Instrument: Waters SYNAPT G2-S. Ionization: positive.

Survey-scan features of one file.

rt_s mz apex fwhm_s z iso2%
706 170.126 2.7e2 2 - -
707 503.275 3.0e2 3 - -
707 365.205 2.4e2 2 - -
707 258.112 2.9e2 1 - -
707 388.171 2.8e2 2 - -
708 147.009 3.9e2 2 - -
708 347.157 3.2e2 3 - -
708 504.283 2.2e2 1 - -
708 529.292 2.1e2 4 - -
708 477.256 3.4e2 1 - -
708 274.675 2.2e2 2 - -
709 331.208 3.3e2 1 - -
709 292.132 3.3e2 1 - -
709 216.064 2.2e2 1 - -
709 444.247 2.1e2 3 - -
709 489.256 2.2e2 1 - -
710 634.309 2.3e2 5 - -
710 274.175 3.9e2 2 - -
710 171.110 2.5e2 1 - -
710 513.304 2.1e2 3 - -
711 444.241 2.1e2 1 - -
711 147.008 4.0e2 2 - -
711 361.173 3.2e2 3 - -
711 170.126 3.0e2 2 - -
711 125.106 2.5e2 1 - -
711 503.284 3.4e2 2 - -
712 298.102 2.9e2 1 - -
712 347.157 3.3e2 2 - -
712 325.203 2.4e2 2 - -
712 244.638 2.2e2 3 - -
712 229.047 4.2e2 2 - -
712 258.109 2.0e2 1 - -
712 387.191 2.8e2 1 - -
713 463.239 3.6e2 7 - -
713 419.225 2.4e2 2 - -
713 171.147 3.3e2 1 - -
713 513.298 2.1e2 4 - -
713 171.110 2.4e2 1 - -
714 449.243 2.2e2 1 - -
714 444.241 2.8e2 3 - -
714 292.135 3.2e2 4 - -
716 388.172 3.4e2 5 - -
716 529.295 3.3e2 2 - -
716 447.261 3.8e2 3 - -
716 175.624 2.8e2 1 - -
716 464.243 2.4e2 1 - -
717 448.241 4.3e2 1 - -
717 347.158 3.2e2 6 - -
717 558.308 2.2e2 2 - -
717 296.087 2.2e2 1 - -
717 444.245 3.0e2 2 - -
717 147.011 2.3e2 1 - -
718 463.241 3.2e2 3 - -
718 503.279 3.0e2 2 - -
718 490.254 2.1e2 3 - -
718 388.169 4.0e2 5 - -
718 529.294 3.0e2 1 - -
718 331.206 2.6e2 1 - -
719 432.198 2.5e2 1 - -
719 548.289 2.1e2 1 - -
719 229.046 2.9e2 2 - -
719 419.225 2.4e2 1 - -
719 421.227 4.0e2 3 - -
720 229.049 3.3e2 2 - -
720 463.235 2.1e2 1 - -
720 274.175 3.9e2 1 2 -
720 59.060 2.1e2 4 - -
720 147.010 4.0e2 2 - -
720 111.090 4.0e2 1 - -
720 558.310 2.9e2 1 - -
721 477.299 2.2e2 2 - -
721 170.126 3.2e2 1 - -
721 153.076 3.2e2 3 - -
722 503.279 4.1e2 7 - -
722 298.103 3.0e2 3 - -
722 477.306 3.0e2 1 - -
722 421.230 2.4e2 2 - -
722 325.202 2.4e2 1 - -
722 292.135 3.6e2 2 - -
722 459.272 2.5e2 3 - -
722 388.172 3.7e2 2 - -
722 529.300 2.7e2 2 - -
722 449.252 2.5e2 2 - -
723 274.178 3.1e2 2 2 -
723 478.257 2.1e2 2 - -
723 238.640 2.9e2 1 - -
723 331.709 3.0e2 1 - -
723 449.242 2.1e2 5 - -
723 308.706 3.4e2 1 - -
724 421.226 3.6e2 1 - -
724 216.065 2.2e2 2 - -
724 571.300 2.3e2 2 - -
724 274.174 3.5e2 5 - -
724 268.177 3.4e2 2 - -
724 347.157 3.6e2 4 - -
725 325.152 2.3e2 2 - -
725 529.300 2.2e2 1 - -
725 361.173 2.9e2 5 - -
725 359.155 2.8e2 2 - -
726 503.272 4.3e2 1 - -
726 489.254 2.6e2 1 - -
726 576.322 2.9e2 4 - -
726 558.306 2.2e2 2 - -
726 503.283 3.8e2 4 - -
727 331.207 3.7e2 2 2 -
727 489.250 3.7e2 1 - -
727 274.177 3.0e2 1 - -
727 347.158 3.4e2 3 - -
727 229.049 3.2e2 3 - -
727 296.085 2.2e2 4 - -
727 359.156 3.7e2 4 1 -
729 292.132 2.7e2 3 - -
729 444.245 3.1e2 5 - -
729 521.188 2.5e2 1 - -
729 421.227 2.1e2 1 - -
730 419.227 2.2e2 1 - -
730 388.173 4.3e2 7 - -
730 432.197 3.7e2 1 - -
730 489.259 2.3e2 1 - -
730 258.112 2.8e2 4 - -
731 504.275 2.3e2 1 - -
731 558.310 2.6e2 3 - -
731 529.293 2.4e2 6 - -
731 433.228 2.1e2 3 - -
731 490.256 2.3e2 3 - -
731 298.103 2.4e2 4 - -
732 521.191 2.2e2 1 - -
732 359.156 4.0e2 2 - -
732 170.126 3.3e2 3 - -
732 463.242 2.2e2 1 - -
732 478.250 3.2e2 1 - -
733 503.275 4.4e2 7 - -
733 634.306 3.0e2 4 - -
733 444.245 2.5e2 4 - -
733 238.640 2.5e2 2 - -
733 503.271 3.4e2 1 - -
733 493.270 3.3e2 1 - -
733 388.168 2.1e2 2 - -
734 449.246 2.2e2 2 - -
734 529.298 2.8e2 3 - -
734 292.133 2.6e2 1 - -
734 387.188 2.6e2 4 - -
735 216.065 3.0e2 1 - -
735 325.151 2.4e2 1 1 -
735 504.281 2.2e2 1 - -
735 433.230 2.3e2 1 - -
735 245.139 2.2e2 2 - -
736 493.272 3.5e2 3 - -
736 477.259 3.9e2 2 - -
736 298.105 2.5e2 2 - -
736 478.255 2.2e2 4 - -
736 388.173 3.5e2 2 - -
736 387.193 2.5e2 1 - -
736 444.240 3.1e2 1 - -
736 513.299 2.4e2 2 - -
737 229.046 3.2e2 3 - -
737 170.127 2.7e2 3 - -
737 171.109 2.2e2 1 - -
737 489.254 3.8e2 5 - -
737 238.639 2.6e2 4 - -
737 59.060 3.3e2 1 - -
738 244.639 2.9e2 3 2 -
738 449.249 2.1e2 1 - -
738 331.210 3.9e2 2 - -
738 419.225 2.7e2 1 - -
739 325.207 4.4e2 6 - -
739 634.306 3.6e2 3 - -
739 292.134 3.3e2 8 - -
740 514.289 2.1e2 5 - -
740 558.308 2.6e2 4 - -
740 325.152 2.1e2 6 - -
740 464.239 2.3e2 1 - -
740 274.677 2.2e2 3 - -
740 359.152 2.2e2 3 - -
740 421.230 2.2e2 3 - -
741 503.276 4.2e2 5 - -
741 98.974 2.1e2 2 - -
743 205.160 2.6e2 1 - -
743 59.060 2.5e2 3 - -
743 529.298 2.2e2 4 - -
743 325.202 2.6e2 1 - -
743 331.709 2.3e2 1 - -
743 432.195 2.6e2 2 - -
743 111.090 3.6e2 7 - -
743 449.244 2.5e2 2 - -
743 571.304 2.5e2 3 - -
743 490.250 2.1e2 1 - -
744 503.284 2.8e2 2 - -
744 389.174 2.1e2 2 - -
744 238.640 2.8e2 2 - -
745 292.133 2.5e2 2 - -
745 432.203 2.5e2 1 - -
745 308.703 2.2e2 2 - -
745 347.153 3.2e2 1 - -
745 387.188 3.1e2 5 - -
745 229.046 3.0e2 2 - -
745 444.250 2.3e2 2 - -
745 303.063 2.0e2 2 - -
745 529.292 3.0e2 3 - -
746 244.636 2.7e2 1 - -
746 298.103 2.3e2 3 - -
746 521.326 3.0e2 2 - -
746 444.244 3.3e2 2 - -
746 529.300 2.5e2 1 - -
746 503.294 2.2e2 1 - -
746 503.274 3.3e2 3 1 -
746 298.106 3.0e2 1 - -
746 514.302 2.2e2 2 - -
746 292.136 3.0e2 2 - -
746 493.268 2.8e2 2 - -
746 558.308 2.7e2 3 - -
746 634.314 2.3e2 1 - -
747 244.641 2.4e2 1 - -
747 449.248 2.6e2 4 - -
748 347.158 4.1e2 3 - -
748 634.304 3.0e2 1 - -
748 432.200 2.5e2 1 - -
748 147.009 3.2e2 3 - -
748 513.301 2.9e2 6 - -
748 478.260 2.7e2 1 - -
748 514.290 2.1e2 4 - -
749 325.151 2.1e2 5 - -
749 238.638 2.7e2 3 - -
749 308.704 2.5e2 3 2 -
750 432.244 2.4e2 4 - -
750 493.265 2.1e2 2 - -
750 464.237 2.1e2 2 - -
750 244.639 3.5e2 2 - -
750 634.305 2.9e2 2 - -
750 292.133 2.9e2 4 - -
751 579.240 2.2e2 1 - -
751 432.197 2.5e2 3 - -
751 331.708 2.4e2 1 - -
752 444.245 3.9e2 2 - -
752 489.257 3.4e2 3 - -
752 514.286 3.1e2 2 - -
752 171.110 2.2e2 1 - -
752 478.259 2.0e2 4 - -
752 147.008 3.6e2 2 - -
752 634.310 2.7e2 2 - -
752 59.060 2.3e2 2 - -
752 635.308 2.1e2 1 - -
753 170.126 2.9e2 3 - -
753 274.176 3.3e2 3 - -
753 449.252 2.0e2 4 - -
753 558.308 3.5e2 3 - -
753 171.146 2.3e2 8 - -
754 432.196 3.7e2 5 - -
755 493.271 3.2e2 4 - -
755 579.242 2.1e2 3 - -
755 361.173 2.9e2 5 - -
755 308.704 2.6e2 3 - -
756 513.300 2.1e2 5 - -
756 216.064 3.5e2 1 - -
756 244.641 2.7e2 4 - -
756 229.047 2.7e2 3 - -
756 292.132 2.3e2 4 - -
756 514.294 2.2e2 2 - -
756 558.313 2.6e2 2 - -
756 296.090 2.2e2 1 - -
757 244.637 3.4e2 3 2 -
757 490.258 2.3e2 1 - -
757 268.176 2.4e2 1 2 -
757 432.202 2.1e2 4 - -
757 205.159 2.3e2 2 - -
758 576.317 2.9e2 2 - -
758 493.264 2.1e2 2 - -
758 478.256 3.0e2 1 - -
759 271.199 2.1e2 1 - -
759 576.322 2.8e2 3 - -
759 296.088 2.8e2 2 - -
759 244.639 4.3e2 1 - -
759 489.253 3.7e2 4 - -
759 493.269 3.0e2 3 - -
759 274.675 2.4e2 2 - -
759 268.173 2.4e2 2 - -
759 461.226 2.3e2 4 - -
759 331.709 3.5e2 3 - -
759 419.227 2.5e2 2 - -
760 274.177 4.2e2 1 - -
760 464.237 2.3e2 1 - -
760 325.153 3.5e2 4 - -
761 553.251 2.4e2 3 1 -
761 514.283 2.2e2 3 - -
761 98.974 2.1e2 2 - -
761 447.265 4.4e2 5 - -
761 359.159 3.4e2 2 - -
761 448.106 2.2e2 1 - -
761 171.110 2.3e2 3 - -
761 503.280 3.6e2 2 - -
761 111.091 3.4e2 2 - -
761 205.159 2.7e2 3 - -
762 387.189 3.7e2 1 - -
762 426.125 4.1e2 3 - -
762 529.294 3.4e2 1 - -
762 147.008 3.0e2 3 - -
762 634.307 3.4e2 3 - -
762 433.227 2.2e2 1 - -
762 268.176 3.7e2 4 2 -
763 493.270 3.3e2 2 - -
763 296.087 2.6e2 2 - -
763 464.233 3.0e2 1 - -
763 652.315 3.5e2 2 1 -
764 308.703 3.3e2 3 - -
764 444.242 3.0e2 6 - -
764 387.190 2.5e2 5 - -
764 513.301 3.9e2 4 - -
764 478.257 2.9e2 2 - -
764 577.322 2.2e2 2 - -
765 490.254 2.9e2 2 - -
765 419.224 3.2e2 3 - -
765 125.106 2.1e2 7 - -
765 238.638 4.2e2 5 - -
765 444.247 2.9e2 3 - -
765 565.350 2.7e2 1 - -
765 464.238 2.5e2 6 - -
765 331.709 2.4e2 6 - -
766 503.269 4.2e2 6 - -
766 634.303 3.6e2 1 - -
766 383.154 2.1e2 4 - -
766 229.046 3.1e2 4 - -
766 478.261 2.2e2 3 - -
766 426.126 3.7e2 1 - -
766 292.137 3.7e2 4 - -
766 514.301 2.3e2 4 - -
766 421.230 2.3e2 5 - -
766 365.145 2.1e2 4 - -
766 359.156 3.7e2 3 - -
766 489.251 2.9e2 3 - -
768 274.675 2.7e2 4 2 -
768 461.220 2.2e2 3 - -
769 449.239 2.4e2 2 - -
769 360.187 2.1e2 5 - -
769 635.310 2.5e2 6 - -
769 205.158 2.3e2 6 - -
769 268.174 2.6e2 7 2 -
769 324.200 2.1e2 5 - -
769 258.112 3.8e2 5 - -
770 432.246 3.2e2 5 - -
770 256.097 3.0e2 1 - -
770 216.065 2.4e2 2 - -
770 359.161 2.1e2 1 - -
771 298.103 4.2e2 3 - -
771 652.319 2.5e2 3 - -
771 418.185 2.1e2 2 - -
771 296.089 2.3e2 2 - -
771 268.176 3.5e2 3 - -
771 529.291 2.5e2 3 - -
771 679.323 2.4e2 2 - -
771 433.229 2.4e2 2 - -
772 361.175 3.2e2 5 - -
772 448.264 2.1e2 1 - -
772 529.297 3.8e2 2 - -
772 274.672 3.1e2 1 - -
772 558.316 2.2e2 3 - -
772 503.274 4.3e2 2 - -
772 521.191 3.0e2 1 - -
773 59.060 3.1e2 2 - -
773 223.139 2.2e2 1 - -
773 421.231 2.6e2 2 - -
773 514.291 2.1e2 3 - -
773 489.256 4.0e2 2 - -
773 332.210 2.1e2 1 - -
773 571.305 3.8e2 4 - -
773 478.255 2.3e2 2 - -
773 292.133 4.2e2 2 - -
774 648.369 2.4e2 2 - -
774 449.247 3.3e2 3 - -
774 268.176 2.1e2 2 - -
774 325.153 2.9e2 3 - -
774 691.325 2.1e2 4 - -
774 297.196 2.1e2 1 - -
775 298.103 3.0e2 2 - -
775 147.008 3.0e2 2 - -
775 342.713 2.3e2 2 - -
775 229.046 2.9e2 4 - -
775 308.700 2.2e2 2 - -
775 634.302 3.7e2 4 - -
775 558.309 3.7e2 5 - -
775 256.095 2.5e2 4 - -
775 331.709 3.7e2 3 2 -
775 478.257 2.4e2 2 - -
775 221.025 2.8e2 1 - -
775 309.204 2.6e2 2 - -
775 419.227 2.4e2 5 - -
776 514.280 3.5e2 2 - -
776 432.244 2.9e2 3 - -
777 175.623 2.4e2 1 - -
777 464.240 2.4e2 1 - -
777 189.055 2.1e2 2 - -
778 449.241 3.9e2 2 - -
778 503.284 2.1e2 1 - -
779 449.252 3.3e2 1 - -
779 493.278 2.4e2 5 - -
779 530.297 2.1e2 2 - -
779 448.269 2.3e2 3 - -
779 478.258 2.3e2 5 - -
779 461.223 2.3e2 5 - -
781 221.026 2.7e2 3 - -
781 464.243 2.4e2 4 1 -
